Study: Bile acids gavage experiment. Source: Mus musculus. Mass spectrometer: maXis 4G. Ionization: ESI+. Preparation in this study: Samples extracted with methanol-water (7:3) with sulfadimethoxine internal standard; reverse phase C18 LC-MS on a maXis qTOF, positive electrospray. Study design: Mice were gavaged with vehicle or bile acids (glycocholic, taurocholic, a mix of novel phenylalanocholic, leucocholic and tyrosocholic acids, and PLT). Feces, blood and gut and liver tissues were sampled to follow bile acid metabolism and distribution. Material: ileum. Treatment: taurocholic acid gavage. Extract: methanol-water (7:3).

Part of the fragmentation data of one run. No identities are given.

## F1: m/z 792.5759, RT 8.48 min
small peaks, up to 10%: 109.1060 155.0134 183.0409 186.0778 187.0318 189.1578 313.2655 340.2879 341.2935 377.2412 380.2836 432.2565 433.2719 437.1905 438.1873 438.2406 438.2852 439.2033 440.3045 605.5474. mid-size peaks, 10 to 50%: 169.0271 185.0761 339.2878 379.2801 437.2858 439.2983. big peaks, over 50%: 184.0737 436.2830.

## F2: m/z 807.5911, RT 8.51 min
small peaks, up to 10%: 89.0675 137.1372 146.9849 150.0605 165.0532 182.0839 185.0819 325.2155 339.2889 342.3045 379.2764 380.2809 419.2782 435.2845 451.2438 452.3007 453.2383 454.2368. mid-size peaks, 10 to 50%: 169.0274 341.3007 451.3015. big peaks, over 50%: 184.0747.

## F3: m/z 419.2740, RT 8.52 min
small peaks, up to 10%: 91.0578 98.9877 107.0853 121.0661 123.0818 131.0933 133.1070 137.1381 141.0956 152.0745 159.1196 172.1404 176.9903 183.0509 251.1010 259.0937 338.2752. mid-size peaks, 10 to 50%: 96.0971 111.0838 155.0118 337.2767. big peaks, over 50%: 419.2770.

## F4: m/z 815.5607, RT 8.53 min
small peaks, up to 10%: 185.0768 421.2800. mid-size peaks, 10 to 50%: 184.0742 420.2771. big peaks, over 50%: 419.2752.

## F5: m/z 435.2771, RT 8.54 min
small peaks, up to 10%: 95.0911 96.0937 101.0635 107.0933 108.0962 109.1035 115.0797 119.0914 123.1192 124.0537 131.0034 139.0216 170.0296 183.0995 190.1675 193.0880 233.0769 249.2314 255.1609 263.2327. mid-size peaks, 10 to 50%: 337.2671. big peaks, over 50%: 113.0029 169.0266.

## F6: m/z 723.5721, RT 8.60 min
small peaks, up to 10%: 185.0767 368.2812 377.2523 380.2425 381.2886 393.2983 720.5080. mid-size peaks, 10 to 50%: 184.0743 380.2792. big peaks, over 50%: 367.2814 379.2779.

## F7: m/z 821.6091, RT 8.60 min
small peaks, up to 10%: 86.1030 127.0462 147.0977 337.2196 339.2878 351.2305 379.2836 453.2260 467.2369 467.3266 475.2762. mid-size peaks, 10 to 50%: 184.0745 466.3229. big peaks, over 50%: 465.3150.

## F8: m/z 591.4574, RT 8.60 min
small peaks, up to 10%: 101.0675 111.0897 132.9841 135.0487 137.1350 153.1031 155.1101 201.1708 207.1434 235.1309 237.1504 239.0796 256.1403 291.2270 293.1371 294.2096 305.1009 309.1607 322.2309 325.2045 473.2354 529.4298 588.4651 589.4982. mid-size peaks, 10 to 50%: 184.0737 293.2019 321.2377. big peaks, over 50%: 591.4590.

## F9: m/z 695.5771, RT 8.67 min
small peaks, up to 10%: 99.0820 197.0807 208.0976 240.1215 241.0246 251.1323 282.2799 310.2854 321.1031 336.2583 337.1257 337.1502 337.2663 339.2405 350.2708 367.2834 381.2867 452.1437 639.4643 649.4343 693.5370. mid-size peaks, 10 to 50%: 184.0718 309.2784 340.2859 377.2631 380.2839. big peaks, over 50%: 339.2856 379.2791.

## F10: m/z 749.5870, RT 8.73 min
small peaks, up to 10%: 184.0755 377.2642 381.2890 395.2994. mid-size peaks, 10 to 50%: 380.2834 394.2993. big peaks, over 50%: 379.2801 393.2955.

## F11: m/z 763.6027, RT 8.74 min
small peaks, up to 10%: 185.0781 395.2850 705.4885. mid-size peaks, 10 to 50%: 394.3000. big peaks, over 50%: 184.0739 393.2959.

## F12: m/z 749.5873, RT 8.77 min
small peaks, up to 10%: 377.2605 381.2869 396.2745 497.2563. mid-size peaks, 10 to 50%: 184.0735 380.2838 394.2986 395.2745. big peaks, over 50%: 379.2791 393.2950.

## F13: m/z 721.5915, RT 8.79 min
small peaks, up to 10%: 363.2832 367.3055 377.2434 380.2846 393.2949 542.4848. mid-size peaks, 10 to 50%: 184.0733 366.3046 379.2797. big peaks, over 50%: 365.3003.

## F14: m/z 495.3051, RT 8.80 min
small peaks, up to 10%: 109.1047 124.9418 129.0776 157.1044 165.0569 167.0674 178.1270 185.0882 189.1669 196.1207 224.1045 233.1170 291.1624 293.1102 309.1670 329.2414 351.2152 407.2433 438.2545 480.4621. mid-size peaks, 10 to 50%: 140.0685 145.0897 156.9660 184.0739 212.9884 465.2321 466.2397. big peaks, over 50%: 495.3055.

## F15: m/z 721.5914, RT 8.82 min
small peaks, up to 10%: 185.0786 209.0805 364.2856 367.3084 377.2703 380.2830 381.2902 395.2698 440.3067 542.4930 666.4926. mid-size peaks, 10 to 50%: 184.0739 363.2845 366.3046 379.2792. big peaks, over 50%: 365.2993.

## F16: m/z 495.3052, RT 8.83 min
small peaks, up to 10%: 103.0215 133.0883 133.1076 139.1189 179.0991 197.9928 200.1495 202.0432 218.9244 231.0987 258.2015 267.1183 311.1244 385.2751 407.2408. mid-size peaks, 10 to 50%: 124.9411 145.0872 156.9636 184.0734 351.2206 465.2347. big peaks, over 50%: 495.3023.

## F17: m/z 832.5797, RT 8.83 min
small peaks, up to 10%: 133.0852 164.9913 207.9983 473.2604 474.2962 479.3336 497.2599 628.5365 629.5369 652.5393 770.4829 775.4483 775.5823 776.5244. mid-size peaks, 10 to 50%: 184.0753 476.2800 627.5306 650.5129 650.5847 651.5219 773.5112 774.5117 774.5658 775.5258. big peaks, over 50%: 146.9834 475.2762 649.5115 832.5779.

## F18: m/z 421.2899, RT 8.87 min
small peaks, up to 10%: 93.0728 112.1281 136.0837 150.0711 156.0179 170.0338 311.2677 321.1394 340.2681 365.2195 399.1954. mid-size peaks, 10 to 50%: 123.0499 145.0932. big peaks, over 50%: 421.2907.

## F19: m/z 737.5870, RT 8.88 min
small peaks, up to 10%: 377.2626 378.2643 382.2984. mid-size peaks, 10 to 50%: 184.0737 380.2837 381.2946. big peaks, over 50%: 379.2799.

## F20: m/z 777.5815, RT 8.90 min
small peaks, up to 10%: 146.9828 184.0745 377.2635 380.2833 423.2953 497.2594. mid-size peaks, 10 to 50%: 379.2805 422.2944. big peaks, over 50%: 421.2899.

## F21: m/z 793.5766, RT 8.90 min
small peaks, up to 10%: 146.9827 393.2895 396.2761 423.2952 511.2727. mid-size peaks, 10 to 50%: 184.0744 395.2758 422.2957. big peaks, over 50%: 421.2898.

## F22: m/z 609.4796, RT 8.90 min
small peaks, up to 10%: 104.1115 185.0800 329.2310 606.4335. mid-size peaks, 10 to 50%: 184.0748 328.2278. big peaks, over 50%: 327.2256.

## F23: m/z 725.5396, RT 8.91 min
small peaks, up to 10%: 146.9841 184.0739 240.1291 299.1982 329.2309 365.3036 366.2991 367.2828 379.2777 395.2755 422.2965 543.4889 544.4944 667.4855 668.4933 723.4528. mid-size peaks, 10 to 50%: 328.2296 421.2902 542.4890 666.4736. big peaks, over 50%: 327.2237.

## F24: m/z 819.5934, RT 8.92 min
small peaks, up to 10%: 423.2980. mid-size peaks, 10 to 50%: 184.0736 422.2943. big peaks, over 50%: 421.2914.

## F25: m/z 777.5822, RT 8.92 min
small peaks, up to 10%: 146.9845 184.0744 377.2615 380.2849 381.2920 395.2719 423.3013 497.2596 595.4642 597.4802 719.4680 721.4800. mid-size peaks, 10 to 50%: 379.2797 422.2946. big peaks, over 50%: 421.2904.

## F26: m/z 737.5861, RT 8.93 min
small peaks, up to 10%: 377.2629 383.3031 735.4424. mid-size peaks, 10 to 50%: 184.0737 380.2833 382.3004. big peaks, over 50%: 379.2799 381.2955.

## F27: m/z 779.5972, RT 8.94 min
small peaks, up to 10%: 146.9838 379.2823 381.2956 382.2992 423.2955. mid-size peaks, 10 to 50%: 184.0739 422.2936. big peaks, over 50%: 421.2900.

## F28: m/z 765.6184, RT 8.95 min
small peaks, up to 10%: 86.1003 146.9813 185.0797 186.0794 203.1770 279.2650 342.3049 373.2718 379.2786 380.2851 383.3068 405.2921 406.3248 409.1844 409.3107 411.2771 421.2917 623.4971 705.4800 747.5657 762.5864 762.6284. mid-size peaks, 10 to 50%: 341.3038 382.2979 408.3136. big peaks, over 50%: 184.0732 381.2952 407.3115.

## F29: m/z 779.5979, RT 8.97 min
small peaks, up to 10%: 184.0741 382.2974 423.2977. mid-size peaks, 10 to 50%: 381.2944 422.2927. big peaks, over 50%: 421.2894.

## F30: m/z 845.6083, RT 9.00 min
small peaks, up to 10%: 184.0761 422.2914 449.3099. mid-size peaks, 10 to 50%: 421.2913 448.3091. big peaks, over 50%: 447.3055.

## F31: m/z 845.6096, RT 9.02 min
small peaks, up to 10%: 147.1053 184.0730 257.1412 354.2519 422.2922 423.3432 449.3113. mid-size peaks, 10 to 50%: 421.2911 448.3097. big peaks, over 50%: 447.3056.

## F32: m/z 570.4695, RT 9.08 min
small peaks, up to 10%: 83.0897 102.0952 123.1227 125.0967 130.0349 142.9473 153.0920 156.0773 175.1483 179.1080 197.0812 216.0367 216.1307 223.0884 268.1202 283.2584 312.2981 370.3614 438.3139 509.2772 531.2556 531.2951 532.2610 567.3933. mid-size peaks, 10 to 50%: 368.3486 369.3545. big peaks, over 50%: 215.1275 311.2945.

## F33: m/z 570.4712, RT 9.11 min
small peaks, up to 10%: 97.1055 103.1022 123.1192 125.0960 171.1041 217.1354 225.0706 237.1098 253.1454 284.2938 301.2150 312.1989 313.2968 369.3497 509.2766 531.2599 537.4084 567.3839 568.3948 568.4579 570.4724. mid-size peaks, 10 to 50%: 216.1310 312.2977 368.3472. big peaks, over 50%: 215.1279 311.2924.

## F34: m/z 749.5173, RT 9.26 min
small peaks, up to 10%: 97.1062 132.1158 133.0878 153.0506 155.1053 157.1252 178.1062 189.1504 191.1253 231.0789 233.1520 235.1309 241.1513 307.1702 348.2565 364.0768 377.2638 422.2565 423.2598 703.4619 747.5185. mid-size peaks, 10 to 50%: 185.0743 351.2564 355.2569 378.2661 421.2556 749.5107. big peaks, over 50%: 184.0756.

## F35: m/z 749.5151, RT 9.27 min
small peaks, up to 10%: 87.0736 140.0757 145.1012 147.1016 227.1340 237.0631 251.1198 263.2202 298.0154 309.1210 335.2544 357.2245 367.2328 385.2604 414.7897 430.3026 447.2950 461.3169. mid-size peaks, 10 to 50%: 191.1335 351.2496 352.2496 377.2730 378.2754 421.2548 422.2634 605.5491 749.5176. big peaks, over 50%: 184.0748.

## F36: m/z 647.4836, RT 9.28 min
small peaks, up to 10%: 136.1188 137.1033 177.0905 191.0643 193.0468 193.1171 211.0840 244.9875 263.1998 281.2390 295.1484 303.1973 323.1500 447.3480 461.2123 511.2815 512.2839 547.2598 645.4802. big peaks, over 50%: 647.4800.

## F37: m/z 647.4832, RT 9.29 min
small peaks, up to 10%: 82.0752 120.0907 147.1188 158.9672 160.1351 165.0516 176.0700 179.0694 181.0859 199.0901 213.1114 221.0672 233.1191 239.0920 272.1948 279.1855 293.0988 307.1203 427.0499 429.4232 511.2728. big peaks, over 50%: 647.4860.

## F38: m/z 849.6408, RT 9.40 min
small peaks, up to 10%: 146.9847 184.0714 447.3034 448.3138 451.3272 669.4807 670.4948 793.4938. mid-size peaks, 10 to 50%: 423.3046 424.3060 450.3226. big peaks, over 50%: 449.3220.

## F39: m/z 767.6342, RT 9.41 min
small peaks, up to 10%: 146.9829 425.3100. mid-size peaks, 10 to 50%: 368.3203 424.3099. big peaks, over 50%: 367.3161 423.3056.

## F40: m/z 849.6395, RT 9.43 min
small peaks, up to 10%: 184.0743 424.3102 451.3295. mid-size peaks, 10 to 50%: 423.3054 450.3257. big peaks, over 50%: 449.3208.

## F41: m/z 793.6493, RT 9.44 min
small peaks, up to 10%: 184.0746 368.3176 451.3263. mid-size peaks, 10 to 50%: 367.3171 450.3259. big peaks, over 50%: 449.3218.

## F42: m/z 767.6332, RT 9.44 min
small peaks, up to 10%: 109.1090 123.0462 146.9853 159.1379 164.0066 181.0923 186.0804 194.0556 209.0754 237.1151 239.1436 247.1299 337.1663 339.1781 405.1845 451.1959 623.4881 627.5451 765.5624. mid-size peaks, 10 to 50%: 147.1059 184.0707 339.1407 341.1558 368.3200 424.3086 425.3094. big peaks, over 50%: 367.3157 423.3053.

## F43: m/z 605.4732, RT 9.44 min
small peaks, up to 10%: 89.0625 123.1149 173.0175 193.1235 205.0800 211.0899 223.1547 239.1094 253.1057 263.1253 286.0078 308.2270 309.1257 321.1081 322.2418 353.1560 515.3825 603.4736. mid-size peaks, 10 to 50%: 307.2227 321.2372. big peaks, over 50%: 605.4733.

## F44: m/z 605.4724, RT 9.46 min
small peaks, up to 10%: 86.1022 123.0417 137.0645 155.1139 155.1459 181.0892 197.0780 239.0708 261.0697 277.1262 285.1357 289.1782 293.1307 298.2722 307.1477 307.1807 309.1167 309.2224 322.2427 371.1003 387.2632 603.2649. mid-size peaks, 10 to 50%: 308.2260 321.2398. big peaks, over 50%: 307.2233 605.4714.

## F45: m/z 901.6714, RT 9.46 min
small peaks, up to 10%: 450.3258 451.3290 477.3449. mid-size peaks, 10 to 50%: 449.3217 476.3405. big peaks, over 50%: 475.3372.

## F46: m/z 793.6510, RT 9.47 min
small peaks, up to 10%: 126.0277 159.1395 181.0856 193.0794 265.2137 365.1880 367.1904 368.3238 369.1328 409.1866 423.3004 451.3074. mid-size peaks, 10 to 50%: 184.0755 367.3147 450.3277. big peaks, over 50%: 449.3224.

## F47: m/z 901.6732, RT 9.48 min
small peaks, up to 10%: 450.3261 477.3513. mid-size peaks, 10 to 50%: 449.3186 476.3435. big peaks, over 50%: 475.3374.

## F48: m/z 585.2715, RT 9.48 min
small peaks, up to 10%: 81.0747 94.0550 95.0894 97.0726 109.0966 137.0954 137.1359 138.0905 151.1174 151.1518 181.0853 219.1306 221.1500 223.0986 235.2026 251.1163 271.1454 286.1358 312.2977 346.1927 351.1794 405.1937 450.3026. mid-size peaks, 10 to 50%: 229.1402 300.1400 311.2957 449.3218. big peaks, over 50%: 299.1365.

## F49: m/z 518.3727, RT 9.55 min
small peaks, up to 10%: 79.0603 97.1130 99.0460 105.1110 113.0984 123.0515 175.1543 181.0997 184.0736 205.1246 211.1491 213.1303 237.1098 249.0675 303.1756 307.1389 363.1963 418.2421 429.2747 459.3542 473.3188 474.3169. mid-size peaks, 10 to 50%: 305.1287 306.1319 362.1900 417.2565. big peaks, over 50%: 361.1909.

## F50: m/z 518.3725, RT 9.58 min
small peaks, up to 10%: 249.0677 306.1334 363.1945 419.2581 474.3118. mid-size peaks, 10 to 50%: 305.1287 362.1935 417.2540 418.2573 473.3163. big peaks, over 50%: 361.1900.

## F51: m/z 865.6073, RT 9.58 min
small peaks, up to 10%: 133.0874 177.1132 184.0742 391.1831 393.1771 393.2181 395.2046 396.1693 397.1827 413.2513 417.2634 447.1936 473.3221 475.3368 497.2615 497.3067. mid-size peaks, 10 to 50%: 394.3001 496.2990. big peaks, over 50%: 393.2962 495.2994.
